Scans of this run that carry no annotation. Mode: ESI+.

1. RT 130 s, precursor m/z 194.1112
105.0329 31
122.9625 30
125.0947 37
133.1013 39
136.9425 39
153.0507 39
154.9796 33
163.0681 44
183.0445 30
194.1149 100

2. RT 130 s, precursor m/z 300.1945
119.0893 19
167.0673 33
183.1226 19
197.1381 22
210.0865 19
223.0909 28
228.0759 27
268.0706 27
278.0845 24
283.1732 100

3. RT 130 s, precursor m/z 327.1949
80.0224 37
89.0571 37
157.0904 38
177.1147 56
180.1052 37
185.0398 36
199.1046 40
280.1709 100
281.1696 39
295.1146 46

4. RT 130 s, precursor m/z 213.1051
125.9860 100
143.9962 78
154.1212 32
155.0689 35
165.8194 35
169.0928 42
177.1340 36
179.0330 33
202.0530 38
213.1068 54

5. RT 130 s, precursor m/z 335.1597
137.0636 58
156.9981 52
167.0714 75
168.0711 60
191.0575 50
223.0904 100
287.9918 52
295.0701 48
315.1331 63
333.2421 54

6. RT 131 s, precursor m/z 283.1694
89.0586 48
133.0851 79
135.0972 32
177.1099 100
223.0867 38
223.1531 35
238.0657 34
239.1492 41
241.0939 32
276.7817 35

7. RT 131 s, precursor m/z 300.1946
150.0664 15
167.0673 14
177.1135 15
181.0814 16
197.1297 15
259.0591 14
268.0775 15
283.1730 100
284.1805 44
285.1810 14

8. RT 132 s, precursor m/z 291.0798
123.0442 61
139.0380 100
181.0975 42
192.1099 41
197.1213 42
207.0706 77
215.0134 44
255.1308 42
260.0627 42
286.1305 50

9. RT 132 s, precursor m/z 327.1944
89.0590 72
119.0915 43
133.0869 100
134.0904 40
195.0876 41
229.0689 43
280.1660 62
281.1679 57
283.1739 49
288.2925 48

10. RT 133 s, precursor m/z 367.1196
86.0978 32
185.0890 21
207.0510 32
233.0709 37
251.0788 24
321.1243 100
322.1235 30
323.1263 42
324.2019 34
365.1415 65

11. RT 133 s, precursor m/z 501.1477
115.0367 9
183.0588 11
270.0450 10
285.1613 9
289.0868 9
312.0980 9
317.0848 10
319.6570 9
499.2494 10
501.1552 100

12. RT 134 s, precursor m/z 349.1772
127.0386 17
139.0558 16
154.0715 14
155.0612 13
185.0795 100
186.0856 27
199.0313 15
264.8438 15
306.1562 14
347.1682 18

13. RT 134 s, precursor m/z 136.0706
90.0914 13
93.0682 24
105.0347 29
136.0712 100

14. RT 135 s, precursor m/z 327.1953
113.0601 31
130.0852 27
133.0846 28
153.0506 27
264.9930 29
267.0869 29
267.1250 27
280.1667 69
285.2744 30
327.1954 100

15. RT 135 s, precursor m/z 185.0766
129.9695 45
138.0696 42
143.9587 43
153.0525 63
153.0875 48
161.9706 44
164.0581 48
169.0901 46
169.1185 43
185.0797 100

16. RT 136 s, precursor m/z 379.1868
188.0869 39
195.0844 100
201.1542 37
223.0779 36
234.1358 37
237.2248 36
257.1053 44
321.1819 43
359.1893 45
368.8607 43

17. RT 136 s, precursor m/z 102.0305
78.8904 18
79.0157 100
79.9475 12
82.0198 17
84.0857 8
84.9585 9
88.0216 95
88.1200 9
91.0246 32
97.0273 32

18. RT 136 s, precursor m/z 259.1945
86.0941 10
137.0612 11
146.0423 8
156.1379 100
157.1398 11
158.1153 16
167.0028 11
198.1424 8
217.0727 14
250.1049 13

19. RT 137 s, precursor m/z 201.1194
95.0862 25
97.1048 17
123.0788 24
140.1055 100
141.1064 24
158.1191 69
159.1248 36
183.1101 21
183.1206 19
201.1224 24

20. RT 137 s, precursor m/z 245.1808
86.0944 100
87.1017 37
153.0949 28
183.0227 30
187.1066 32
209.1200 41
224.0212 28
228.1478 28
232.0574 29
245.1845 87

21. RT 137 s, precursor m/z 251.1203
135.0554 13
139.0465 12
180.0462 12
186.8688 10
203.9527 10
211.0972 10
214.1007 11
226.0753 12
241.0411 10
251.1242 100

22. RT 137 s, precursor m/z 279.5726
82.0270 50
110.9724 53
128.9888 47
185.0886 49
188.0405 49
189.0900 49
195.0671 66
224.0450 53
268.0677 100
270.0713 50

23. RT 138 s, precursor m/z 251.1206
91.0518 6
95.0875 5
143.1077 5
176.0152 6
219.1065 6
229.1139 8
240.1089 6
241.0740 6
248.0092 6
251.1235 100

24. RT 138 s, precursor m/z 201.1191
107.0928 34
140.1054 100
141.1110 35
155.1085 29
158.1200 91
158.9708 43
167.0466 32
171.1069 37
178.0622 28
183.1108 31

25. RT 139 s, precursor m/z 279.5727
98.9781 24
149.0295 26
156.1488 25
185.0747 29
194.0483 25
211.0452 25
259.0672 24
268.0697 100
271.8634 23
277.0728 59

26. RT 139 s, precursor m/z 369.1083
86.0960 97
125.0212 77
165.0436 81
185.0913 80
196.0970 87
197.0457 79
197.1407 79
224.9725 81
274.0763 100
324.1891 81

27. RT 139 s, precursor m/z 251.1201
137.0634 84
167.0706 100
168.0693 83
181.0517 87
195.0711 83
212.0988 87
214.0890 89
227.0698 89
228.0632 93
240.1211 84

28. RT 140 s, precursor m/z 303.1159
97.0970 20
137.0591 100
143.1182 36
159.0018 20
159.0419 21
183.0784 19
189.1228 20
259.1123 20
277.0993 26
287.0836 21

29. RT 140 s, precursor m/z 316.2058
102.0885 83
149.0615 55
197.0812 100
198.1487 64
209.0798 76
210.0821 53
219.0964 63
227.0902 82
251.0880 75
281.0981 59

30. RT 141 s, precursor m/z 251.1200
121.0387 8
141.0932 8
151.1114 7
155.0636 8
194.1395 8
202.0723 9
219.0591 8
233.1134 8
243.1528 8
251.1239 100

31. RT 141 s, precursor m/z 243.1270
83.0376 22
86.0976 74
129.0662 24
132.1000 55
194.0675 28
197.1275 100
207.1330 39
210.1755 22
222.0799 28
225.1149 22

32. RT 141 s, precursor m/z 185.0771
117.9810 50
121.1012 37
127.0431 37
139.0368 36
141.0932 36
143.9577 40
153.0550 100
154.0607 43
179.9766 56
181.9874 33

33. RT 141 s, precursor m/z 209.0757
99.0431 38
123.0373 45
131.0311 41
151.1146 38
174.0691 39
181.0060 39
193.0596 38
194.0531 38
197.1628 40
209.0774 100

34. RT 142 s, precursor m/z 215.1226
124.0416 12
126.9691 12
143.0690 12
151.0674 12
154.1208 11
184.1158 12
191.1066 11
196.0493 11
197.1181 11
215.1256 100

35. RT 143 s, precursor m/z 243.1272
123.0815 24
135.0831 26
197.0959 46
197.1251 100
198.1349 39
201.0016 24
201.1245 24
205.0939 29
207.0997 26
235.1570 25

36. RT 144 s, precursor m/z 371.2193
89.0576 82
133.0824 100
134.0889 68
177.0095 41
177.1147 60
215.0542 48
265.1617 68
327.2046 61
329.0950 43
330.7109 46

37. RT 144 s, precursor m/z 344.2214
163.0742 63
185.0796 100
187.1083 51
189.0408 48
213.1040 50
214.1233 77
247.1325 65
268.0669 51
310.1780 48
327.1987 85

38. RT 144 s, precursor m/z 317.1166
81.0512 49
139.0255 62
141.1006 41
154.0618 41
185.0816 67
197.0748 53
205.1170 46
209.0802 100
232.0727 40
278.0877 46

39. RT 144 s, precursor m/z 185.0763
110.0709 41
123.0806 45
125.0623 42
143.9606 44
151.0701 47
161.9674 76
164.0863 49
171.0602 48
173.1149 46
185.0798 100

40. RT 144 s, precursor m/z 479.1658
119.0546 27
143.1268 29
184.0676 27
185.0802 100
208.0749 26
209.0836 41
227.0950 51
265.1437 26
295.1110 29
323.1110 27

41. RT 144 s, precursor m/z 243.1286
86.0965 63
117.0392 28
132.1033 100
148.9809 33
167.1007 34
184.0771 28
197.1258 80
207.1343 28
222.0714 28
231.1035 34

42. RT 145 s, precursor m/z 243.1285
95.0468 14
132.1013 39
145.1339 16
146.0561 16
197.0933 15
197.1287 24
200.1254 13
209.1500 23
214.1067 16
243.1318 100

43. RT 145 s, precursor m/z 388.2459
89.0564 32
96.0468 20
133.0838 34
135.1156 18
177.1103 28
225.1488 19
231.1671 18
371.2271 100
372.2308 45
388.2513 72

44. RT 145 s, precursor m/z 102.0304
79.0164 100
80.0170 18
80.0989 7
84.9567 13
88.0224 98
92.0249 7
97.0249 32
100.0287 13

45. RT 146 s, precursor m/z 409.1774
123.0441 14
231.1199 13
241.1959 11
279.0943 11
325.9651 14
350.8684 12
353.1649 12
354.7112 14
407.1795 17
409.1819 100

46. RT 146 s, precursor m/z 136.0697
90.0877 28
98.9731 48
117.9591 50
119.0475 41
121.0630 35
127.0635 55
136.0720 100

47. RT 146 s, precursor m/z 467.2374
213.0770 54
217.0904 51
243.9888 80
251.1232 100
268.0735 96
276.9738 51
309.2114 50
337.1299 69
425.1071 51
458.1597 52

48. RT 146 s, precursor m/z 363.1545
173.1343 93
175.1038 83
197.1269 76
222.0863 86
242.1086 83
243.1502 83
244.1630 100
307.1227 79
337.7807 86
361.1702 87

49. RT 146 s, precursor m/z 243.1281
86.0966 46
110.1022 16
132.1001 87
143.1030 16
164.0609 15
197.1268 42
198.1328 23
207.1373 20
210.0779 15
243.1313 100

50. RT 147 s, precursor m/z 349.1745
120.0768 100
185.0777 63
236.9125 56
279.1010 62
284.0235 60
289.0973 55
303.1393 74
303.9495 79
318.7933 66
321.0752 67

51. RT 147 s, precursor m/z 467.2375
97.0677 96
129.1043 74
171.0915 92
202.9848 92
241.0846 90
251.1272 100
278.1011 79
323.0897 94
327.2095 83
416.0746 75

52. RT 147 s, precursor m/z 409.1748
127.0479 44
168.0643 42
183.0660 47
213.0451 43
277.1489 56
295.1294 55
336.6514 44
365.8818 51
393.0786 47
407.1922 100

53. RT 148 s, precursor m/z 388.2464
113.0603 26
123.0794 33
133.0841 73
149.0976 32
189.1284 24
207.1368 100
247.1231 29
288.0829 25
326.1519 25
371.2278 85

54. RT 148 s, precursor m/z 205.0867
113.0665 41
133.1035 34
140.0811 30
149.0927 30
150.0493 30
161.0635 100
171.0393 42
183.0806 37
189.0466 32
193.0433 52

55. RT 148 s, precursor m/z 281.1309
87.0497 64
116.0680 71
142.1190 69
161.0412 64
197.1346 65
223.0929 64
259.0569 85
263.2498 73
265.1431 100
274.9074 62

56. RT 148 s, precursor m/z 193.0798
123.9576 87
130.0467 97
137.0449 81
150.0932 83
154.0396 77
160.0577 99
168.0565 85
180.0814 83
182.0495 97
183.0498 100

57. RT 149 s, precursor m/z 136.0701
88.9935 92
97.9599 90
109.1020 76
115.0880 87
118.9634 74
118.9829 100

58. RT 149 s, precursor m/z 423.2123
124.0462 85
139.0677 100
159.0934 83
195.0617 88
209.0906 83
251.1535 80
261.0553 84
320.1414 84
354.0930 83
388.2401 80

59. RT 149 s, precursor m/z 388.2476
89.0590 12
113.0608 18
123.0805 10
133.0853 29
149.0970 11
161.1356 13
177.1118 11
207.1374 27
371.2276 100
372.2298 30

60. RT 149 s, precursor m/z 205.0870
86.0924 7
97.9659 7
107.0908 8
161.0650 21
168.0050 7
183.0418 8
183.0761 23
184.0827 8
190.0603 8
205.0900 100

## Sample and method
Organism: Homo sapiens
Acquired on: maXis
Study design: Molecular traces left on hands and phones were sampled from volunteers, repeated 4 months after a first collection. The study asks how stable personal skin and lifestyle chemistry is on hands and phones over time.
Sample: material: hand skin swab; time: 4 months after first collection (Time2); method: maXis Impact, ESI positive; extract: ethanol-water (1:1)
Project: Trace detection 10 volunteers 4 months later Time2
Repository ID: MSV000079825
